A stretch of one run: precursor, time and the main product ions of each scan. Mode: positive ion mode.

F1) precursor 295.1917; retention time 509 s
62.0662 : 5
83.0736 : 5
84.9605 : 21
86.8629 : 5
153.8483 : 5
158.9275 : 5
165.1853 : 5
174.9013 : 18
192.9120 : 19
194.8725 : 6
219.8759 : 6
254.2293 : 6
279.1616 : 12
280.1693 : 7
295.1922 : 100

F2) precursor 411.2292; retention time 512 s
54.9162 : 2
59.9251 : 3
69.0454 : 3
395.2026 : 3
396.2081 : 4
404.4924 : 3
411.2297 : 100

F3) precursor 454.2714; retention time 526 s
55.0594 : 3
93.9222 : 3
107.8806 : 3
119.0866 : 3
132.1725 : 3
133.8687 : 2
142.9147 : 3
149.9905 : 3
216.9024 : 3
292.1589 : 5
342.2054 : 3
438.2435 : 3
439.2506 : 4
454.2720 : 100

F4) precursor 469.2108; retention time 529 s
58.9397 : 10
87.1243 : 11
128.1633 : 11
148.9774 : 10
206.2060 : 12
406.2176 : 17
407.2143 : 11
411.2084 : 43
421.1938 : 13
424.2296 : 56
425.2276 : 61
439.2010 : 100

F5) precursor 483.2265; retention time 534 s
405.1984 : 5
411.2058 : 42
412.2115 : 4
421.1900 : 23
425.2236 : 4
429.2165 : 20
439.2009 : 100
440.2080 : 10
451.2023 : 5
453.2173 : 20
457.2153 : 5

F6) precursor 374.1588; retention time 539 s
50.9049 : 3
76.0668 : 4
90.9774 : 7
224.0300 : 4
331.1561 : 25
374.1590 : 100

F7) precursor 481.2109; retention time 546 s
373.1716 : 7
391.1799 : 12
403.1829 : 7
409.1902 : 55
410.1969 : 5
419.1749 : 23
427.2014 : 18
437.1849 : 100
438.1883 : 10
451.2025 : 5
455.1989 : 6

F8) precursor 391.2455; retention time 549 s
51.9324 : 3
54.9905 : 2
149.0243 : 4
300.0726 : 2
356.7719 : 3
367.3617 : 3
391.2461 : 100

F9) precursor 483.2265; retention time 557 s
375.1843 : 4
393.1954 : 9
405.1952 : 7
411.2060 : 36
412.2098 : 3
421.1903 : 26
429.2166 : 11
439.2010 : 100
440.2044 : 9
451.2005 : 7
453.2168 : 7
457.2116 : 6
469.2115 : 4

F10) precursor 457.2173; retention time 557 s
90.9775 : 100
389.2302 : 25

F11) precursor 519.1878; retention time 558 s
166.9641 : 14
389.2300 : 100
390.2350 : 4
443.1752 : 7
451.2031 : 3
461.1875 : 14

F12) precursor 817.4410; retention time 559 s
124.9123 : 5
140.8683 : 5
175.8777 : 6
342.9193 : 6
411.2067 : 9
421.1943 : 29
439.2007 : 100
441.7838 : 7
451.2043 : 7
453.2193 : 11
469.2137 : 12
601.3655 : 5

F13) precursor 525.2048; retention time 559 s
90.9769 : 100
126.1049 : 7
156.9561 : 7
158.9651 : 12
288.8366 : 7
309.0007 : 6
388.6586 : 8
389.2325 : 12
448.4999 : 7

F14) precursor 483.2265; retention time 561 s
393.1986 : 9
405.1991 : 9
411.2055 : 38
421.1899 : 25
429.2192 : 9
439.2009 : 100
440.2041 : 14
451.2030 : 7
453.2192 : 4
457.2141 : 4

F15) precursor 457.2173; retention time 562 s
74.9310 : 10
90.9770 : 100
106.9936 : 9
107.0138 : 10
120.8732 : 10
135.9144 : 10
162.1248 : 11
169.1266 : 9
236.1591 : 11
250.9443 : 10
389.2322 : 37
401.8631 : 11

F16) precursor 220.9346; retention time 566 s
79.7767 : 5
84.9605 : 24
85.2929 : 5
90.9773 : 11
129.6210 : 6
173.5226 : 100
197.7782 : 6
206.4050 : 6

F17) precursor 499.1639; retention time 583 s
90.9769 : 64
98.9762 : 10
116.9869 : 35
134.9977 : 29
143.0018 : 87
149.0132 : 10
157.0185 : 23
158.9643 : 72
161.0123 : 86
173.0135 : 10
175.0283 : 18
185.0124 : 100
203.0242 : 26
226.9530 : 9
230.9022 : 6
233.0499 : 12
235.0657 : 9
251.0610 : 33
259.0644 : 45
265.0766 : 9
277.0748 : 42
295.0864 : 37
310.8621 : 6
313.0966 : 8
319.0884 : 12
365.0935 : 18
453.1577 : 43
471.1698 : 17

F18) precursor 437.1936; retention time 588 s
52.9628 : 1
59.9266 : 1
81.1144 : 1
90.9772 : 3
220.9346 : 1
297.1238 : 1
303.1208 : 11
305.7313 : 1
347.2899 : 1
372.1648 : 1
401.8599 : 1
437.1976 : 100

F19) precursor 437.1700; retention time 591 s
55.9820 : 5
90.9773 : 9
96.0954 : 4
116.0240 : 5
178.2215 : 4
303.1205 : 42
391.6557 : 4
437.1714 : 100

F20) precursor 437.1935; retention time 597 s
77.9068 : 4
90.1199 : 4
90.9773 : 12
93.9113 : 3
231.0337 : 3
244.1035 : 3
303.1234 : 21
330.2061 : 4
391.2278 : 4
437.1982 : 100

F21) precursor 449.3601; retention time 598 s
62.9992 : 8
90.9772 : 12
118.8379 : 8
135.0412 : 7
147.9338 : 8
163.8770 : 8
164.8174 : 9
272.8664 : 9
296.0022 : 8
309.2065 : 19
349.0133 : 9
361.3583 : 8
449.3612 : 100

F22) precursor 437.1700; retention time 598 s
89.9286 : 5
90.9774 : 8
129.9095 : 5
184.9363 : 5
220.2535 : 5
292.7867 : 5
303.1236 : 18
437.1729 : 100

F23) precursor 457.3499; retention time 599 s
233.0557 : 3
306.3373 : 3
317.7137 : 3
382.4368 : 3
457.3501 : 100

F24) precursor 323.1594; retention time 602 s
50.0691 : 4
52.9245 : 5
60.0151 : 5
92.9343 : 5
101.9561 : 4
119.0629 : 5
131.1362 : 5
198.8017 : 4
323.1598 : 100

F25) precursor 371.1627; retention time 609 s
50.9927 : 58
62.0485 : 65
90.9773 : 100
99.0674 : 56
101.0605 : 61
106.9714 : 64
111.0448 : 69
187.7959 : 57
285.0131 : 56
311.2007 : 57

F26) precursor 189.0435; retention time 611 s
55.1351 : 5
60.8256 : 5
69.7275 : 5
71.2231 : 5
71.7314 : 5
76.6753 : 5
77.4841 : 6
78.5649 : 5
84.2561 : 5
84.9599 : 100
92.9502 : 10
99.3942 : 5
103.6340 : 5
115.1231 : 5
125.6938 : 5
173.5240 : 40

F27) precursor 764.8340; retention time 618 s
90.9775 : 24
127.9528 : 4
158.9651 : 4
220.9347 : 45
281.9052 : 4
288.9222 : 100
298.9261 : 4
312.7296 : 4
340.0307 : 5

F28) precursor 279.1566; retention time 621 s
80.9486 : 11
84.9600 : 21
149.0235 : 100
158.9279 : 17
176.9398 : 12
186.9245 : 8
201.0480 : 11
203.9044 : 3
204.9350 : 10
219.0571 : 44

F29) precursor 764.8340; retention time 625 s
90.9775 : 25
158.9651 : 8
220.9348 : 37
271.0630 : 4
288.9225 : 100
441.4749 : 4
621.4638 : 4

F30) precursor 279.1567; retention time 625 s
75.0201 : 3
80.9486 : 16
84.9605 : 34
149.0236 : 100
158.9280 : 26
173.0532 : 3
176.9390 : 19
186.9241 : 11
201.0482 : 14
204.9343 : 9
219.0573 : 63
220.0615 : 4
232.9299 : 10
266.8038 : 3

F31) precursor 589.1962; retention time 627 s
51.0091 : 3
90.9776 : 18
134.9009 : 3
142.0102 : 3
158.9658 : 3
194.9385 : 3
203.2182 : 4
220.9365 : 5
255.0254 : 4
288.9248 : 5
544.1705 : 4
589.1974 : 100

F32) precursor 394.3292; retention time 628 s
70.0609 : 85
96.9648 : 88
156.9646 : 98
394.3289 : 100

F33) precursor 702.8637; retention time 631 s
50.9507 : 4
59.9534 : 4
73.8879 : 3
85.0768 : 3
87.0553 : 4
90.9770 : 28
158.9643 : 51
170.8211 : 4
216.1072 : 4
226.9518 : 100
282.9077 : 4
288.9242 : 4
328.1657 : 4
331.7804 : 4
497.6666 : 5
701.3097 : 4

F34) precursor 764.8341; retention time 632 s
90.9746 : 4
90.9775 : 15
98.0707 : 4
152.8241 : 3
163.9377 : 3
184.2337 : 3
212.2312 : 3
220.9350 : 38
226.9530 : 6
237.1803 : 3
250.8015 : 3
288.9224 : 100
334.3618 : 3
486.3479 : 4
515.9764 : 3

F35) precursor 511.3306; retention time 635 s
90.9769 : 13
185.0123 : 33
203.0229 : 100
217.0387 : 9
220.9354 : 5
221.0334 : 26
325.1690 : 25
343.1796 : 84
344.1830 : 7
357.1954 : 7
361.1915 : 3

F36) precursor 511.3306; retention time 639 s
90.9768 : 7
185.0125 : 28
203.0229 : 100
217.0383 : 7
221.0335 : 26
325.1689 : 22
343.1796 : 71
344.1829 : 5
357.1958 : 7
361.1904 : 8

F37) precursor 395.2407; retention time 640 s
143.0214 : 84
378.2525 : 100

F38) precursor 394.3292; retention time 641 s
99.9319 : 74
146.0700 : 88
210.1216 : 71
303.1839 : 88
322.2549 : 100

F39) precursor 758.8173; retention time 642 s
90.9774 : 34
158.9645 : 10
188.2377 : 7
220.9363 : 46
226.9533 : 8
288.9222 : 59
350.8933 : 100
418.8816 : 16
429.1049 : 8
630.2083 : 8
693.8029 : 7

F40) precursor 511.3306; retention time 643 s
90.9769 : 10
167.0017 : 5
185.0124 : 37
203.0229 : 100
217.0381 : 8
220.9350 : 5
221.0336 : 25
325.1688 : 25
343.1797 : 87
344.1835 : 6
357.1955 : 8
361.1890 : 8

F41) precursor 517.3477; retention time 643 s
90.9775 : 27
150.0313 : 5
153.8887 : 4
158.9651 : 9
309.2058 : 17
449.3607 : 100
450.3645 : 8

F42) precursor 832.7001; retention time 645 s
90.9776 : 7
220.9367 : 10
288.9223 : 29
360.3242 : 100
361.3296 : 8
406.3299 : 57
449.3636 : 4

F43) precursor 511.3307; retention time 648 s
90.9773 : 11
167.0028 : 3
185.0125 : 40
203.0229 : 100
217.0401 : 10
221.0335 : 25
325.1686 : 21
343.1795 : 93
361.1905 : 7

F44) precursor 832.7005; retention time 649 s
64.0591 : 5
95.0705 : 6
209.0355 : 5
220.9358 : 8
288.9226 : 53
360.3242 : 100
361.3276 : 6
406.3306 : 43
407.3328 : 6
426.2226 : 6
488.0894 : 6
493.1433 : 7
527.9048 : 6
592.9874 : 7
641.6393 : 5
737.8647 : 6
820.5528 : 6

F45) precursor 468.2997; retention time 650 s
56.8997 : 4
84.0909 : 5
96.0764 : 5
138.8410 : 5
201.0796 : 5
299.1819 : 5
376.2896 : 41
394.3003 : 100
395.4007 : 5
418.0967 : 5
422.2981 : 17

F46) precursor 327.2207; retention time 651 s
82.9075 : 4
98.9850 : 5
133.0661 : 3
162.1904 : 4
173.0567 : 4
295.1947 : 33
296.2014 : 4
313.2054 : 100
327.2236 : 7

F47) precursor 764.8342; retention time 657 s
80.8690 : 3
90.9775 : 22
100.1253 : 3
158.9652 : 4
165.0204 : 3
220.9348 : 40
226.9524 : 5
238.7440 : 3
288.9222 : 100
327.7164 : 4
359.0558 : 4
435.9396 : 4
436.4271 : 3
633.8273 : 3

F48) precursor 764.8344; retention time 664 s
57.9510 : 4
70.8994 : 4
81.9588 : 4
90.9516 : 4
90.9775 : 10
158.9650 : 6
195.0172 : 4
212.9466 : 4
220.9347 : 49
249.2574 : 5
273.2686 : 5
288.9225 : 100
312.9378 : 4
425.3601 : 4

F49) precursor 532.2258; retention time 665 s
50.9757 : 6
51.0160 : 6
89.8903 : 6
90.9774 : 8
95.0863 : 11
215.8171 : 7
220.9362 : 7
237.1732 : 6
291.1248 : 6
319.3032 : 7
358.3085 : 100
359.3126 : 9
360.3268 : 24
376.3206 : 9
424.3569 : 7

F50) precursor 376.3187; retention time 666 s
80.9478 : 39
90.9774 : 86
99.8622 : 42
117.1220 : 47
232.9296 : 100
307.9652 : 43
376.3203 : 84

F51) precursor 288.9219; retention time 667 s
90.9769 : 100
173.5181 : 14
173.5276 : 12

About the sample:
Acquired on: Thermo Fusion
Run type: standard
Material: metabolite standards
Dataset: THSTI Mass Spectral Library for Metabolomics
